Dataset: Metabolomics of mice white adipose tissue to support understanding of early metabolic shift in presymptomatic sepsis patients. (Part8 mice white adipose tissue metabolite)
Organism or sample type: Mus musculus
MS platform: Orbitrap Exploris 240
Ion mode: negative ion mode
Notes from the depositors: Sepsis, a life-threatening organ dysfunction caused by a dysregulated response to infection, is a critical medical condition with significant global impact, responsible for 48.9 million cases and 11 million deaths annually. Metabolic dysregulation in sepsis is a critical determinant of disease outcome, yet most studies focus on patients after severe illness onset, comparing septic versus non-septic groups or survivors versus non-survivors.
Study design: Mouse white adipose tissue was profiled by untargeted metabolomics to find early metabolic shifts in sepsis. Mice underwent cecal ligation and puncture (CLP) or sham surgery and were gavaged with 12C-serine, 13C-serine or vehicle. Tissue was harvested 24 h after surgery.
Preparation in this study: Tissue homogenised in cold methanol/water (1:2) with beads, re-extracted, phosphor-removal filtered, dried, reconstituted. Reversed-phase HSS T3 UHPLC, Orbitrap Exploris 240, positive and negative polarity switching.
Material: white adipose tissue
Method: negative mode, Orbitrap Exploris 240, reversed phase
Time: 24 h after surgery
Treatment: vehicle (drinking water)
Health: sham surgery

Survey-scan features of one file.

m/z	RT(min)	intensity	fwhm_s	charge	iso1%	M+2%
205.840	8.52	2.7e5	59	-	-	-
193.877	8.52	2.6e5	66	-	-	-
265.148	8.53	4.1e6	3	1	12	4
333.136	8.53	2.2e5	3	-	-	-
350.125	8.53	1.6e5	3	-	-	-
297.153	8.58	2.1e6	8	1	17	5
234.924	8.58	4.6e5	63	-	-	-
213.915	8.58	4.0e5	66	-	-	-
148.879	8.58	3.7e5	59	-	-	-
129.867	8.58	1.6e5	59	-	-	-
365.140	8.58	1.5e5	8	-	-	-
225.897	8.60	2.1e6	68	-	-	-
125.873	8.60	1.5e6	60	-	-	-
215.869	8.60	1.4e6	62	-	-	-
211.918	8.60	1.4e6	66	-	-	-
217.866	8.60	8.4e5	62	-	-	-
224.896	8.60	5.5e5	59	-	-	-
289.934	8.60	2.4e5	62	-	-	-
157.899	8.60	2.2e5	62	-	-	-
219.863	8.60	1.7e5	57	-	-	-
180.900	8.62	4.9e5	195	-	-	-
183.848	8.62	1.9e5	66	-	-	-
192.993	8.64	4.0e5	65	-	-	-
206.973	8.65	1.0e6	68	-	-	-
227.894	8.65	6.6e5	68	-	-	-
388.874	8.67	1.5e5	63	-	-	-
135.902	8.68	2.4e6	67	1	1	32
100.934	8.68	1.7e6	16	-	-	-
127.870	8.68	9.5e5	62	-	-	-
144.923	8.68	6.4e5	70	-	-	-
201.889	8.68	4.1e5	64	-	-	-
173.926	8.68	4.1e5	80	-	-	-
238.875	8.68	3.3e5	62	-	-	-
207.837	8.68	2.9e5	59	-	-	-
101.941	8.68	2.8e5	72	-	-	-
279.905	8.68	2.1e5	58	-	-	-
158.908	8.68	2.1e5	62	-	-	-
119.908	8.68	2.1e5	62	-	-	-
133.907	8.68	1.6e5	56	-	-	-
91.912	8.68	1.4e5	63	-	-	-
313.239	8.70	2.1e5	3	1	23	-
142.914	8.70	2.1e5	60	-	-	-
167.928	8.75	6.8e5	66	-	-	-
100.934	8.76	1.7e6	6	-	-	-
68.996	8.77	1.8e6	26	-	-	-
163.929	8.78	1.6e5	76	-	-	-
527.275	8.79	1.8e5	5	-	-	-
625.224	8.81	6.0e5	5	-	-	-
657.161	8.81	4.6e5	5	1	32	35
501.202	8.81	2.6e5	4	1	26	32
725.149	8.81	2.0e5	5	3	90	-
615.268	8.81	2.0e5	6	-	-	-
627.225	8.81	1.8e5	5	-	-	-
703.166	8.81	1.6e5	5	-	-	-
551.197	8.81	1.4e5	4	-	-	-
694.214	8.81	1.4e5	5	-	-	-
411.305	8.82	4.8e7	4	1	26	4
457.311	8.82	4.2e7	4	1	29	5
823.619	8.82	1.3e7	3	1	52	15
474.301	8.82	4.5e6	3	1	24	5
525.299	8.82	4.1e6	4	1	31	4
447.282	8.82	4.0e6	3	1	24	30
845.600	8.82	3.1e6	3	1	49	14
479.293	8.82	2.8e6	5	1	28	6
511.230	8.82	1.5e6	4	1	35	6
202.079	8.82	1.5e6	4	1	13	-
557.234	8.82	1.3e6	5	1	28	30
876.530	8.82	1.2e6	4	1	57	23
470.288	8.82	9.8e5	4	1	33	-
923.544	8.82	8.0e5	3	1	55	26
552.234	8.82	8.0e5	4	1	37	19
859.595	8.82	7.5e5	3	1	52	-
913.511	8.82	6.3e5	4	1	55	37
912.507	8.82	6.3e5	4	-	-	-
540.234	8.82	5.7e5	5	1	35	13
91.514	8.82	5.4e5	2	-	-	-
130.944	8.82	4.9e5	5	-	-	-
537.176	8.82	4.5e5	4	-	-	-
541.264	8.82	4.2e5	4	1	26	84
410.299	8.82	4.1e5	3	-	-	-
421.226	8.82	3.8e5	4	1	27	-
579.218	8.82	3.4e5	5	1	33	-
456.304	8.82	3.2e5	4	-	-	-
709.466	8.82	3.1e5	3	-	-	-
523.289	8.82	3.0e5	3	1	36	-
496.284	8.82	2.9e5	4	1	26	-
91.626	8.82	2.9e5	3	-	-	-
913.585	8.82	2.7e5	4	1	57	-
539.173	8.82	2.7e5	4	-	-	-
737.498	8.82	2.7e5	3	1	48	-
598.240	8.82	2.4e5	3	1	39	-
265.148	8.82	2.3e5	4	-	-	-
822.611	8.82	2.3e5	3	-	-	-
403.953	8.82	2.1e5	7	1	23	-
862.596	8.82	2.1e5	3	-	-	-
560.183	8.82	2.0e5	5	-	-	-
620.223	8.82	1.9e5	5	1	39	-
555.196	8.82	1.7e5	4	-	-	-
565.239	8.82	1.7e5	5	1	42	-
136.863	8.82	1.7e5	5	-	-	-
